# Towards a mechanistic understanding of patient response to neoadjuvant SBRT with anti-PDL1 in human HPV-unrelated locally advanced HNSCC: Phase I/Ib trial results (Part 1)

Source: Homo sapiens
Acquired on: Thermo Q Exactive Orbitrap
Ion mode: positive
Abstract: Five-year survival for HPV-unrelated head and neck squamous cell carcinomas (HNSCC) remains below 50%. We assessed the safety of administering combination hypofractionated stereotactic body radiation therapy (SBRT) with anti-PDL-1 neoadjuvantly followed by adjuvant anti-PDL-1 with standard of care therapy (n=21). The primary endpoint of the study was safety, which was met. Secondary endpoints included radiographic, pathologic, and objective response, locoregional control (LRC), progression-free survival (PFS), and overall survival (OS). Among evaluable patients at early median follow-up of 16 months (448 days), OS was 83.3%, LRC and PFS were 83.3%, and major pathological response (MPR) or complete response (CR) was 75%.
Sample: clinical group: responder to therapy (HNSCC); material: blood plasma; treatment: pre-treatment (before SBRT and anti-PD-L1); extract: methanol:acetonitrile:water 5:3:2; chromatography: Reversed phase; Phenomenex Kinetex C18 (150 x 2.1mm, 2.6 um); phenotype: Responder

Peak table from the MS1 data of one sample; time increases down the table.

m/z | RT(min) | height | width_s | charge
168.016 | 1.73 | 3.4e4 | 3 | -
158.118 | 1.74 | 2.9e5 | 1 | -
318.191 | 1.74 | 2.8e5 | 1 | -
151.097 | 1.74 | 2.6e5 | 67 | -
629.195 | 1.74 | 1.8e5 | 49 | -
129.055 | 1.74 | 1.3e5 | 31 | -
354.041 | 1.74 | 1.3e5 | 10 | -
124.087 | 1.74 | 1.3e5 | 9 | -
166.026 | 1.74 | 1.2e5 | 9 | -
349.018 | 1.74 | 1.2e5 | 9 | -
314.180 | 1.74 | 9.3e4 | 2 | -
702.213 | 1.74 | 8.4e4 | 12 | -
158.037 | 1.74 | 8.3e4 | 8 | -
241.216 | 1.74 | 6.5e4 | 35 | -
269.211 | 1.74 | 5.3e4 | 66 | -
125.038 | 1.74 | 5.0e4 | 13 | -
268.979 | 1.74 | 4.3e4 | 7 | -
153.993 | 1.74 | 4.3e4 | 2 | -
198.992 | 1.74 | 4.1e4 | 6 | -
174.128 | 1.74 | 4.1e4 | 12 | -
172.170 | 1.74 | 3.3e4 | 9 | -
123.041 | 1.75 | 2.8e5 | 7 | -
327.201 | 1.75 | 1.5e5 | 2 | -
143.082 | 1.75 | 1.4e5 | 9 | -
69.046 | 1.75 | 1.4e5 | 7 | -
233.077 | 1.75 | 1.3e5 | 8 | -
158.097 | 1.75 | 1.1e5 | 1 | -
143.107 | 1.75 | 9.2e4 | 2 | -
94.547 | 1.75 | 7.9e4 | 5 | -
73.533 | 1.75 | 7.7e4 | 5 | -
99.081 | 1.75 | 6.3e4 | 4 | -
298.082 | 1.75 | 6.2e4 | 65 | -
125.096 | 1.75 | 6.0e4 | 6 | -
169.122 | 1.75 | 5.7e4 | 65 | -
196.154 | 1.75 | 4.8e4 | 8 | -
123.081 | 1.75 | 4.3e4 | 13 | -
149.071 | 1.75 | 3.6e4 | 12 | -
168.123 | 1.75 | 3.3e4 | 2 | -
317.056 | 1.75 | 2.8e5 | 7 | -
329.030 | 1.75 | 2.7e5 | 6 | -
97.992 | 1.75 | 1.8e5 | 5 | -
342.015 | 1.75 | 1.4e5 | 35 | -
245.186 | 1.75 | 1.4e5 | 1 | -
164.067 | 1.75 | 1.3e5 | 5 | -
337.062 | 1.75 | 1.2e5 | 10 | -
263.139 | 1.75 | 9.2e4 | 2 | -
94.546 | 1.75 | 8.5e4 | 8 | -
332.206 | 1.75 | 8.2e4 | 4 | -
167.107 | 1.75 | 7.7e4 | 4 | -
348.014 | 1.75 | 7.5e4 | 10 | -
175.013 | 1.75 | 6.9e4 | 4 | -
144.982 | 1.75 | 6.6e4 | 7 | -
233.138 | 1.75 | 6.4e4 | 62 | -
183.102 | 1.75 | 5.6e4 | 6 | -
157.122 | 1.75 | 5.1e4 | 5 | -
287.149 | 1.75 | 5.0e4 | 16 | -
151.112 | 1.75 | 4.7e4 | 12 | -
123.117 | 1.75 | 4.1e4 | 2 | -
110.522 | 1.75 | 3.7e4 | 1 | -
147.076 | 1.76 | 2.2e5 | 15 | -
159.083 | 1.76 | 1.3e5 | 4 | -
95.044 | 1.76 | 1.1e5 | 5 | -
195.994 | 1.76 | 9.3e4 | 8 | -
109.522 | 1.76 | 8.2e4 | 4 | -
118.032 | 1.76 | 8.0e4 | 3 | -
208.039 | 1.76 | 7.5e4 | 5 | -
301.118 | 1.76 | 6.9e4 | 2 | -
236.149 | 1.76 | 6.8e4 | 4 | -
116.053 | 1.76 | 5.6e4 | 62 | -
174.012 | 1.76 | 4.4e4 | 8 | -
102.536 | 1.76 | 1.6e5 | 7 | -
80.050 | 1.76 | 1.4e5 | 6 | -
476.306 | 1.76 | 1.1e5 | 1 | -
190.050 | 1.76 | 9.6e4 | 2 | -
181.061 | 1.76 | 9.4e4 | 1 | -
82.066 | 1.76 | 8.7e4 | 4 | -
160.133 | 1.77 | 2.7e5 | 2 | -
81.046 | 1.77 | 5.8e4 | 4 | -
190.090 | 1.77 | 1.5e5 | 2 | -
737.619 | 1.78 | 3.0e5 | 3 | -
829.820 | 1.78 | 2.9e5 | 1 | -
340.260 | 1.78 | 2.5e5 | 1 | -
757.403 | 1.78 | 2.3e5 | 2 | -
663.960 | 1.78 | 2.3e5 | 1 | -
829.694 | 1.78 | 2.1e5 | 3 | -
663.858 | 1.78 | 2.1e5 | 1 | -
241.204 | 1.78 | 1.9e5 | 1 | -
757.353 | 1.78 | 1.6e5 | 1 | -
171.138 | 1.78 | 1.4e5 | 2 | -
243.134 | 1.78 | 1.3e5 | 1 | -
664.159 | 1.78 | 1.2e5 | 2 | -
841.221 | 1.78 | 9.3e4 | 1 | -
664.058 | 1.79 | 2.0e5 | 2 | -
304.212 | 1.79 | 1.6e5 | 1 | -
688.595 | 1.79 | 1.4e5 | 1 | -
180.066 | 1.80 | 2.6e5 | 2 | -
757.253 | 1.80 | 2.0e5 | 3 | -
759.292 | 1.80 | 1.6e5 | 2 | -
453.344 | 1.80 | 1.5e5 | 1 | -
756.783 | 1.80 | 1.2e5 | 3 | -
292.103 | 1.80 | 1.8e5 | 2 | -
118.066 | 1.80 | 1.2e5 | 2 | -
121.029 | 1.81 | 1.7e5 | 2 | -
366.140 | 1.81 | 1.5e5 | 2 | -
376.625 | 1.81 | 1.3e5 | 1 | -
721.023 | 1.81 | 2.0e5 | 2 | -
204.106 | 1.82 | 1.9e5 | 2 | -
164.067 | 1.83 | 1.4e5 | 7 | -
331.054 | 1.83 | 1.2e5 | 4 | -
227.154 | 1.83 | 1.2e5 | 2 | -
154.990 | 1.83 | 1.1e5 | 5 | -
86.061 | 1.83 | 1.1e5 | 6 | -
155.107 | 1.83 | 9.8e4 | 8 | -
257.074 | 1.83 | 9.3e4 | 4 | -
195.994 | 1.83 | 8.2e4 | 7 | -
156.991 | 1.83 | 8.2e4 | 7 | -
179.091 | 1.83 | 8.2e4 | 4 | -
139.050 | 1.83 | 7.7e4 | 7 | -
166.086 | 1.83 | 7.7e4 | 11 | -
317.085 | 1.83 | 6.7e4 | 3 | -
206.085 | 1.83 | 6.0e4 | 4 | -
172.133 | 1.84 | 1.9e5 | 3 | -
165.031 | 1.84 | 1.1e5 | 8 | -
151.035 | 1.84 | 1.0e5 | 5 | -
125.987 | 1.84 | 7.5e4 | 3 | -
99.056 | 1.84 | 7.1e4 | 8 | -
154.086 | 1.84 | 7.1e4 | 7 | -
178.085 | 1.84 | 5.5e4 | 6 | -
555.176 | 1.85 | 1.6e5 | 8 | -
355.070 | 1.85 | 1.6e5 | 9 | -
271.165 | 1.85 | 1.1e5 | 2 | -
331.205 | 1.85 | 1.1e5 | 2 | -
97.992 | 1.85 | 1.1e5 | 5 | -
283.263 | 1.85 | 9.3e4 | 8 | -
111.056 | 1.85 | 7.8e4 | 8 | -
371.327 | 1.85 | 7.5e4 | 3 | -
72.045 | 1.85 | 6.9e4 | 8 | -
127.050 | 1.85 | 6.7e4 | 8 | -
114.559 | 1.85 | 6.3e4 | 6 | -
370.024 | 1.85 | 6.0e4 | 5 | -
446.120 | 1.85 | 5.7e4 | 9 | -
332.243 | 1.85 | 2.4e5 | 3 | -
378.041 | 1.85 | 2.1e5 | 11 | -
251.185 | 1.85 | 1.7e5 | 3 | -
113.071 | 1.85 | 1.6e5 | 10 | -
464.192 | 1.85 | 1.4e5 | 2 | -
102.536 | 1.85 | 1.3e5 | 4 | -
109.102 | 1.85 | 1.3e5 | 8 | -
342.015 | 1.85 | 1.2e5 | 9 | -
73.533 | 1.85 | 1.1e5 | 4 | -
123.049 | 1.85 | 1.0e5 | 4 | -
85.068 | 1.85 | 9.0e4 | 5 | -
129.055 | 1.85 | 7.8e4 | 8 | -
180.044 | 1.85 | 7.7e4 | 5 | -
141.091 | 1.85 | 7.6e4 | 8 | -
132.531 | 1.85 | 6.2e4 | 6 | -
173.079 | 1.85 | 5.3e4 | 7 | -
389.112 | 1.86 | 1.6e5 | 5 | -
69.046 | 1.86 | 1.6e5 | 7 | -
629.195 | 1.86 | 1.5e5 | 8 | -
90.527 | 1.86 | 1.5e5 | 4 | -
131.534 | 1.86 | 1.2e5 | 8 | -
95.044 | 1.86 | 1.1e5 | 6 | -
81.071 | 1.86 | 1.1e5 | 3 | -
116.107 | 1.86 | 1.1e5 | 8 | -
219.123 | 1.86 | 1.0e5 | 8 | -
240.180 | 1.86 | 1.0e5 | 6 | -
300.217 | 1.86 | 9.4e4 | 4 | -
135.117 | 1.86 | 9.3e4 | 4 | -
206.081 | 1.86 | 9.3e4 | 2 | -
255.232 | 1.86 | 7.3e4 | 10 | -
199.180 | 1.86 | 7.3e4 | 8 | -
296.106 | 1.86 | 7.2e4 | 3 | -
160.080 | 1.86 | 6.8e4 | 4 | -
153.091 | 1.86 | 6.6e4 | 8 | -
145.122 | 1.86 | 6.5e4 | 4 | -
200.143 | 1.86 | 5.9e4 | 2 | -
299.062 | 1.86 | 5.3e4 | 5 | -
115.076 | 1.86 | 5.2e4 | 2 | -
229.143 | 1.86 | 5.2e4 | 2 | -
463.130 | 1.86 | 2.2e5 | 9 | 1
94.546 | 1.86 | 1.2e5 | 4 | -
119.090 | 1.86 | 1.1e5 | 5 | -
195.088 | 1.86 | 1.0e5 | 9 | -
115.039 | 1.86 | 9.3e4 | 5 | -
146.081 | 1.86 | 8.6e4 | 8 | -
131.053 | 1.86 | 8.2e4 | 4 | -
208.039 | 1.86 | 8.0e4 | 4 | -
372.022 | 1.86 | 7.8e4 | 4 | -
167.107 | 1.86 | 7.7e4 | 6 | -
125.071 | 1.86 | 7.4e4 | 8 | -
362.217 | 1.86 | 7.2e4 | 3 | -
95.086 | 1.86 | 6.7e4 | 5 | -
111.081 | 1.86 | 6.0e4 | 9 | -
236.149 | 1.86 | 6.0e4 | 4 | -
227.164 | 1.86 | 5.8e4 | 3 | -
216.159 | 1.86 | 5.7e4 | 2 | -
94.547 | 1.86 | 5.4e4 | 4 | -
115.073 | 1.86 | 5.3e4 | 6 | -
196.154 | 1.86 | 5.2e4 | 5 | -
